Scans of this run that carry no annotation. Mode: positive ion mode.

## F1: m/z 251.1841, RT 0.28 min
59.049,0.03
98.978,0.02
102.125,0.03
121.024,0.08
130.927,0.03
149.017,1.00
177.047,0.17
191.017,0.02
191.057,0.02
205.072,0.06
209.086,0.03

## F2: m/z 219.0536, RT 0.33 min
54.986,0.05
71.950,0.02
98.914,0.03
98.972,1.00
130.045,0.03
158.990,0.13
159.025,0.30
203.135,0.05

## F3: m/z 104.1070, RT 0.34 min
57.057,0.01
58.065,0.24
59.074,0.03
60.080,0.25
104.104,1.00

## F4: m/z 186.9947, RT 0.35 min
104.993,1.00
112.896,0.12
186.994,0.43

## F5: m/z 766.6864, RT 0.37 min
112.897,0.37
136.939,0.35
166.949,0.42
292.874,1.00
294.872,0.77
296.868,0.36
308.857,0.32
316.924,0.44
472.851,0.49
570.815,0.36
570.894,0.30
586.813,0.82
668.685,0.81
668.714,0.29
668.803,0.49
668.893,0.34
684.776,0.33
684.854,0.30

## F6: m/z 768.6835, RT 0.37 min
260.928,0.55
268.830,0.58
276.905,0.89
292.876,0.82
294.874,0.46
424.760,0.54
432.836,0.61
440.904,0.49
506.942,0.57
522.912,0.82
530.986,0.45
572.830,0.55
588.771,0.77
604.913,0.85
610.851,0.48
670.775,1.00
686.751,0.58
708.853,0.76

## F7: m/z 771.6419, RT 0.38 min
234.923,0.29
292.877,1.00
300.945,0.67
316.918,0.47
442.927,0.38
509.772,0.38
517.842,0.33
562.924,0.34
591.930,0.70
592.005,0.35
606.911,0.30
607.979,0.30
629.849,0.36
673.766,0.47
673.952,0.50
689.911,0.47
711.183,0.32
771.645,0.80

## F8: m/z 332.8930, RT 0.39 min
114.895,0.02
136.939,1.00
168.947,0.09
234.916,0.77
234.943,0.04
332.894,0.28

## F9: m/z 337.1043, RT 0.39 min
96.922,0.01
112.896,0.09
114.893,0.11
114.913,0.01
136.943,0.02
138.937,0.03
140.934,0.01
157.044,0.01
219.029,0.01
236.918,0.03
238.905,0.02
238.913,0.01
254.857,0.13
255.066,0.02
255.109,0.01
276.903,0.03
278.898,0.03
337.105,1.00

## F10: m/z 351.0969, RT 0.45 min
104.993,0.41
112.894,0.03
186.996,0.56
268.996,1.00
269.066,0.06
269.077,0.35

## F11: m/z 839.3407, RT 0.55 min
425.135,0.31
453.166,1.00
839.337,0.16

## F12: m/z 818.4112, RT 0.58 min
119.086,0.12
135.080,0.03
281.137,0.06
387.180,0.28
404.206,0.15
415.212,1.00
432.239,0.56
818.409,0.35

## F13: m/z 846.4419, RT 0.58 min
119.086,0.12
135.081,0.04
281.139,0.08
295.117,0.02
397.202,0.02
415.212,1.00
432.239,0.56
846.442,0.29

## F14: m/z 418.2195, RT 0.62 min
91.056,0.02
105.070,0.02
107.087,0.02
118.074,0.03
119.086,0.51
120.089,0.42
121.093,0.10
122.097,0.04
134.065,0.02
135.082,0.04
136.084,0.03
147.066,0.01
219.172,0.01
236.155,0.01
298.122,0.03
400.215,0.02
401.199,0.08
418.220,1.00

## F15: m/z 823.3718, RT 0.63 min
409.161,0.15
437.192,1.00
453.175,0.02
823.378,0.29

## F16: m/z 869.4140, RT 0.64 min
453.167,0.43
454.171,0.63
455.169,1.00

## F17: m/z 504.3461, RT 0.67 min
88.076,0.03
88.113,1.00
89.116,0.40
119.086,0.12
135.081,0.04
235.957,0.03
281.136,0.04
370.040,0.03
415.205,0.13
417.211,0.04
443.986,0.07
444.030,0.04
444.154,0.03
444.210,0.03
451.387,0.03
487.238,0.10
487.411,0.03
502.713,0.03

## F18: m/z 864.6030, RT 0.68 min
119.080,0.05
120.088,0.10
133.065,0.11
298.143,0.16
299.146,0.24
415.211,1.00
416.217,0.64
417.211,0.66
432.212,0.10
432.234,0.19
433.250,0.30
434.229,0.34
450.165,0.50
450.245,0.55
450.280,0.69
453.169,0.55
454.176,0.42
847.537,0.14

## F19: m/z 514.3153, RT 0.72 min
55.057,0.01
83.087,0.02
100.113,0.21
119.086,0.10
135.080,0.02
281.139,0.02
295.119,0.01
415.210,0.20
454.160,0.01
512.681,0.01
514.316,1.00

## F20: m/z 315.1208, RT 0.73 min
105.033,0.14
133.121,0.02
149.059,1.00
177.105,0.02
195.012,0.06
234.056,0.06
280.232,0.08
280.245,0.03
297.239,0.05
298.245,0.12
298.265,0.06
315.125,0.19

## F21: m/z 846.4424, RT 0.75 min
119.086,0.11
135.080,0.03
281.139,0.06
415.212,1.00
432.239,0.37
846.442,0.20

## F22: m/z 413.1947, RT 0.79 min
105.072,0.06
107.086,0.03
111.046,0.06
119.087,0.10
133.066,0.87
135.083,0.03
142.083,0.03
151.076,0.04
157.100,0.03
169.112,0.04
199.114,0.05
263.132,0.08
279.124,0.55
353.020,0.08
378.218,0.03
395.176,0.07
396.299,0.05
413.197,1.00

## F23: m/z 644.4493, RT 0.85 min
230.247,1.00
644.454,0.27

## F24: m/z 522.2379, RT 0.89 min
260.994,0.05
337.024,0.11
393.087,0.38
437.195,0.04
449.147,1.00
505.214,0.10
522.239,0.15

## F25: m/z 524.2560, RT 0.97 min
175.019,0.03
331.133,0.12
339.039,0.05
377.093,0.07
387.190,0.08
395.101,0.26
433.153,0.03
433.171,0.03
451.164,1.00
451.210,0.02
489.335,0.02
507.228,0.11
507.369,0.02

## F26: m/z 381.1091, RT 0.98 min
133.065,0.06
142.075,0.23
172.939,0.31
200.971,0.27
260.954,0.31
320.959,0.05
321.132,0.52
381.113,1.00

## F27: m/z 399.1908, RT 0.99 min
83.049,0.05
83.062,0.04
119.085,0.41
129.069,0.04
133.063,0.05
175.011,0.04
175.067,0.04
227.046,0.13
235.149,0.12
256.962,0.21
279.124,0.08
283.104,0.10
287.072,0.31
299.162,0.04
321.209,0.04
338.964,0.61
343.110,0.04
343.133,1.00

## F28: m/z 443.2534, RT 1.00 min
59.063,0.82
59.076,0.19
119.082,0.21
147.117,0.23
263.120,0.10
339.015,0.53
383.007,0.12
389.343,1.00
389.373,0.12

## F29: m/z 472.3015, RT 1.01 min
74.100,0.03
88.115,0.41
133.066,0.04
184.065,0.03
262.044,0.04
303.158,0.09
311.196,0.06
352.173,0.22
383.325,0.06
391.348,0.24
412.261,0.06
419.359,0.13
436.354,0.05
437.342,0.11
437.351,0.05
455.359,0.07
455.377,0.07
472.306,1.00

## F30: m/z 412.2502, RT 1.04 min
83.088,0.17
100.112,1.00
117.091,0.02
274.934,0.08
311.183,0.05
352.181,0.11
353.173,0.08
359.298,0.11
377.257,0.08
377.315,0.04
395.260,0.02
395.308,0.02
395.350,0.02
412.247,0.96

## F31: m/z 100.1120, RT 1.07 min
53.042,0.04
55.057,1.00
55.077,0.02
58.069,0.05
83.088,0.70
100.114,0.82

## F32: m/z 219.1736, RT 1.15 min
54.988,0.06
71.954,0.03
98.977,1.00
119.087,0.04
121.107,0.04
142.083,0.02
149.097,0.04
158.999,0.14
159.033,0.24
159.072,0.03
189.129,0.11
203.137,0.03
219.173,0.54

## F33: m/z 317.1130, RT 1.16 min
98.976,0.29
136.928,0.03
196.921,0.12
196.959,0.33
196.978,0.08
214.946,0.09
246.227,0.18
256.962,1.00
264.249,0.19
282.255,0.61
300.247,0.10
300.269,0.20

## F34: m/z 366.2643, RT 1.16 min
88.113,1.00
100.113,0.03
223.113,0.05
324.193,0.02
348.288,0.03
349.177,0.04
349.273,0.04
366.266,0.25

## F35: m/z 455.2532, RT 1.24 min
59.064,0.41
104.122,0.03
119.081,0.02
184.074,0.02
391.353,0.16
401.352,0.06
455.259,1.00

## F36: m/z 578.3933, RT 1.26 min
184.073,0.14
502.331,0.06
520.341,1.00
578.393,0.13

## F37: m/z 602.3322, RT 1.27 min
104.107,0.04
184.073,0.11
526.331,0.06
542.317,0.03
544.341,1.00
602.334,0.42

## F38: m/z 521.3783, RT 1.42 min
86.097,0.04
104.108,0.24
105.110,0.05
124.999,0.07
184.073,1.00
185.077,0.28
338.276,0.03
444.262,0.03
503.330,0.62
519.687,0.04

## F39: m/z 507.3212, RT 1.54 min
104.108,0.14
104.121,0.02
184.073,0.16
195.057,0.02
313.265,0.07
313.287,0.02
342.177,0.04
459.249,0.23
462.275,0.09
462.305,0.07
478.324,0.07
478.345,0.03
478.364,0.05
490.224,0.15
496.325,0.10
496.347,0.23
498.328,0.05
507.326,1.00

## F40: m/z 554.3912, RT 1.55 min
104.107,0.03
184.074,0.15
478.329,0.06
496.341,1.00
554.395,0.11

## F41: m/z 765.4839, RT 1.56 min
104.105,0.02
419.262,0.04
459.245,0.18
478.355,0.03
496.365,0.04
517.813,0.05
518.322,1.00
559.175,0.06
765.472,0.51

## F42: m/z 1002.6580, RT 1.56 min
104.109,0.01
184.073,0.01
459.257,0.01
478.334,0.01
496.340,0.07
496.378,0.01
497.370,0.01
507.327,0.01
510.348,0.01
518.323,0.02
534.302,0.02
754.983,0.01
755.016,0.01
991.674,0.21
992.683,0.03
999.443,0.01
999.508,0.01
1002.657,1.00

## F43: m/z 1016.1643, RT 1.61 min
104.107,0.01
459.253,0.02
460.248,0.02
461.251,0.01
496.342,0.06
497.337,0.02
518.319,0.07
519.325,0.08
520.330,0.07
521.328,0.03
522.353,0.02
991.676,0.04
992.626,0.02
992.681,0.03
1012.933,0.02
1013.655,0.05
1014.653,0.06
1016.166,1.00

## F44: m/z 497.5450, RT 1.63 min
86.098,0.06
104.108,0.27
105.111,0.09
125.000,0.10
166.063,0.03
184.074,1.00
185.077,0.41
258.111,0.03
313.275,0.03
314.278,0.10
420.259,0.05
479.333,0.73
495.762,0.08

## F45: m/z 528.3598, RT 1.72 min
104.108,0.05
161.020,0.02
321.214,0.01
339.289,0.04
345.298,0.01
387.290,0.05
425.258,0.04
469.293,0.40
478.335,0.02
498.790,0.01
504.354,0.01
510.303,0.02
528.365,1.00

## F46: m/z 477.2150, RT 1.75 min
117.011,0.06
135.018,0.04
147.022,0.04
147.031,0.02
165.031,0.16
183.041,0.27
229.003,0.60
271.049,0.03
379.106,0.15
416.236,0.02
417.163,0.04
435.169,1.00
477.220,0.63

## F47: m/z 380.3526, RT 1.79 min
89.061,0.16
133.085,0.17
151.097,0.04
177.112,0.07
195.122,1.00
363.312,0.67

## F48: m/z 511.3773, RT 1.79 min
86.098,0.02
104.108,0.04
124.998,0.04
184.073,1.00
185.076,0.29
493.352,0.13

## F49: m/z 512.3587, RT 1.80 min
86.098,0.01
125.001,0.02
133.086,0.01
147.117,0.01
184.072,0.32
185.078,0.17
186.077,0.11
327.205,0.09
431.386,0.02
441.374,0.03
459.383,0.05
477.384,0.02
477.406,0.02
492.391,0.01
494.354,0.05
495.398,0.11
510.740,0.01
512.365,1.00

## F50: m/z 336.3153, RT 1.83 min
89.061,0.26
133.087,0.07
151.097,1.00
301.293,0.04
319.287,0.47
336.320,0.42

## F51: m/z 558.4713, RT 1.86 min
147.117,0.03
189.165,0.08
207.174,0.10
225.184,0.09
245.226,0.09
253.254,0.03
261.205,0.05
263.237,0.18
281.248,1.00
299.258,0.23
317.269,0.60
417.303,0.05
473.268,0.03
487.405,0.04
505.425,0.22
523.440,0.48
541.446,0.42
558.464,0.53

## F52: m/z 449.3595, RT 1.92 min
213.261,0.04
389.334,0.17
389.351,0.50
403.365,0.47
413.330,0.26
413.347,0.46
431.345,0.77
431.368,0.18
449.359,1.00

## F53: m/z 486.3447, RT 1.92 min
88.113,0.09
119.088,0.03
131.011,0.08
161.146,0.06
169.129,0.03
171.139,0.05
263.272,0.12
305.216,0.17
383.264,0.10
405.379,0.15
415.359,0.45
425.260,0.15
427.284,1.00
433.382,0.25
443.278,0.36
451.368,0.21
469.250,0.16
469.384,0.34

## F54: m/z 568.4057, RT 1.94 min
104.108,0.03
184.073,0.11
492.343,0.07
510.357,1.00
568.408,0.13

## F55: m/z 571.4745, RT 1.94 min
89.062,0.15
133.086,0.29
134.089,0.08
177.111,0.17
178.117,0.10
221.136,0.04
266.171,0.03
283.177,0.05
310.198,0.04
327.200,0.03
328.201,0.03
371.227,0.83
372.231,1.00
511.281,0.03
512.286,0.16
513.354,0.06
554.433,0.22
569.648,0.05

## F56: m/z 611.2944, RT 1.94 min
104.109,0.06
184.073,0.03
279.231,0.04
356.075,0.04
445.193,0.04
492.326,0.03
510.358,0.19
510.388,0.03
512.371,0.06
540.430,0.03
540.444,0.03
548.283,0.02
558.462,0.08
575.454,0.02
576.467,0.34
593.471,0.02
594.490,0.18
611.299,1.00

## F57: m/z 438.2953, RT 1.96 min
155.013,0.01
239.151,0.02
256.969,0.01
266.285,0.34
284.297,0.16
319.196,0.11
320.190,0.03
364.267,0.02
378.213,0.03
378.230,0.03
380.241,0.01
420.278,0.05
420.292,0.10
420.330,0.01
421.331,0.01
421.358,0.03
438.299,1.00

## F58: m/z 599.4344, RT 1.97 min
104.111,0.03
163.120,0.06
163.129,0.02
184.074,0.05
184.091,0.03
219.174,0.08
319.194,1.00
458.754,0.04
470.220,0.04
473.286,0.02
492.349,0.09
511.365,0.04
512.365,0.29
526.286,0.11
539.353,0.15
599.442,0.33

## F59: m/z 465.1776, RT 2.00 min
83.050,0.12
147.020,0.19
165.028,0.19
195.041,0.21
207.036,0.13
208.026,0.09
213.054,1.00
213.089,0.10
235.148,0.23
259.014,0.98
331.128,0.09
331.145,0.30
343.018,0.12
412.334,0.10
421.028,0.13
433.158,0.41
448.371,0.48
465.176,0.97

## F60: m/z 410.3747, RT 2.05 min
59.063,0.44
101.063,0.07
149.022,0.11
151.080,0.08
375.257,0.13
375.337,0.13
393.293,0.05
410.373,1.00

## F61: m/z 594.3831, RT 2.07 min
124.998,0.03
184.072,0.27
449.363,0.02
463.368,0.03
465.409,0.01
523.459,0.02
534.291,0.02
534.347,0.01
536.380,0.04
541.454,0.04
541.480,0.03
558.439,0.03
559.468,0.24
576.361,0.02
576.445,0.03
576.463,0.04
577.482,0.03
594.375,1.00

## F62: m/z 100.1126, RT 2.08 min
53.043,0.05
55.057,0.92
58.071,0.06
83.087,0.81
100.114,1.00

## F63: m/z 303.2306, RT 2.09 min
79.057,0.39
105.086,0.20
119.083,0.42
133.110,0.51
138.970,0.70
139.010,0.47
145.116,0.24
149.130,0.36
159.116,0.37
177.158,0.39
183.116,0.40
187.116,0.40
213.159,0.58
215.171,0.43
219.130,0.73
233.147,0.45
243.221,0.92
285.227,1.00

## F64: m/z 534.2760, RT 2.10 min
119.086,0.02
120.090,0.04
237.162,0.03
244.989,0.02
245.004,0.02
279.120,0.03
321.027,0.07
335.178,0.03
377.095,0.14
433.153,1.00
478.205,0.05
489.218,0.05
534.275,0.80

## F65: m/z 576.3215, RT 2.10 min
88.113,0.22
119.085,0.10
133.065,0.02
263.129,0.03
307.117,0.01
397.200,0.03
411.182,0.02
531.274,0.20
576.325,1.00

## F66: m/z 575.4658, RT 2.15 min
184.077,0.03
279.228,0.02
389.341,0.04
403.353,0.02
411.174,0.27
447.340,0.04
455.158,0.06
461.360,0.03
461.373,0.03
514.346,0.03
515.194,0.13
515.335,0.03
515.352,0.05
531.278,0.05
539.453,0.10
557.449,0.17
557.478,0.10
575.468,1.00

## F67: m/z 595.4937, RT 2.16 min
169.122,0.05
279.230,0.08
391.357,0.14
405.375,0.12
435.346,0.08
463.380,0.06
475.310,0.05
523.455,0.06
535.195,0.21
535.317,0.10
541.458,0.06
559.471,0.36
559.503,0.05
560.464,0.08
560.489,0.07
577.481,1.00
578.484,0.07
595.488,0.66

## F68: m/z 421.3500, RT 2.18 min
84.082,0.02
89.061,0.02
89.070,0.02
133.083,0.17
185.158,0.10
198.958,0.05
239.143,0.44
240.981,0.12
257.004,0.12
301.205,0.07
361.208,0.33
361.223,0.57
377.240,0.11
403.311,0.15
421.349,1.00

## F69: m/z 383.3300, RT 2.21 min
79.054,0.01
83.043,0.01
119.084,0.11
119.105,0.01
128.081,0.01
135.024,0.02
147.083,0.03
159.016,0.02
211.056,0.03
249.139,0.01
253.085,0.05
271.237,0.02
282.216,0.01
295.197,0.04
301.211,0.13
327.147,0.04
365.322,0.02
383.334,1.00

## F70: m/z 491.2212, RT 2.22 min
83.052,0.03
147.020,0.07
148.020,0.04
241.068,0.05
310.178,0.08
321.025,0.22
321.038,0.16
323.041,0.49
378.098,1.00
379.096,0.67
379.113,0.09
435.159,0.78
456.338,0.26
491.222,0.83

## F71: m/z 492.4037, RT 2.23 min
135.116,0.08
205.158,0.06
223.167,0.11
229.163,0.05
251.045,0.13
251.200,0.46
307.106,0.14
324.045,0.06
359.286,0.07
363.173,0.54
380.099,0.23
415.348,0.05
419.236,0.30
439.355,0.30
457.371,0.32
475.296,0.67
475.380,1.00
492.399,0.57

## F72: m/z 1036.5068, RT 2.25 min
119.085,0.08
133.067,0.04
411.177,0.03
531.267,1.00
531.290,0.83
546.372,0.63
547.260,0.15
547.351,0.23
548.282,0.08
548.302,0.54
548.350,0.15
677.179,0.04
916.611,0.20
1036.520,0.81

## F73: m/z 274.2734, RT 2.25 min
95.092,0.12
102.095,0.03
203.186,0.13
221.120,0.18
232.104,0.19
239.193,0.10
257.167,0.10
257.227,0.05
274.271,1.00

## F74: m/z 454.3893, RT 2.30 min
85.030,0.02
85.034,0.02
97.114,0.02
101.064,0.03
217.165,0.01
295.195,0.01
391.347,0.05
391.368,0.06
401.349,0.12
419.336,0.05
454.386,1.00

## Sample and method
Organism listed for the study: Homo sapiens
Title: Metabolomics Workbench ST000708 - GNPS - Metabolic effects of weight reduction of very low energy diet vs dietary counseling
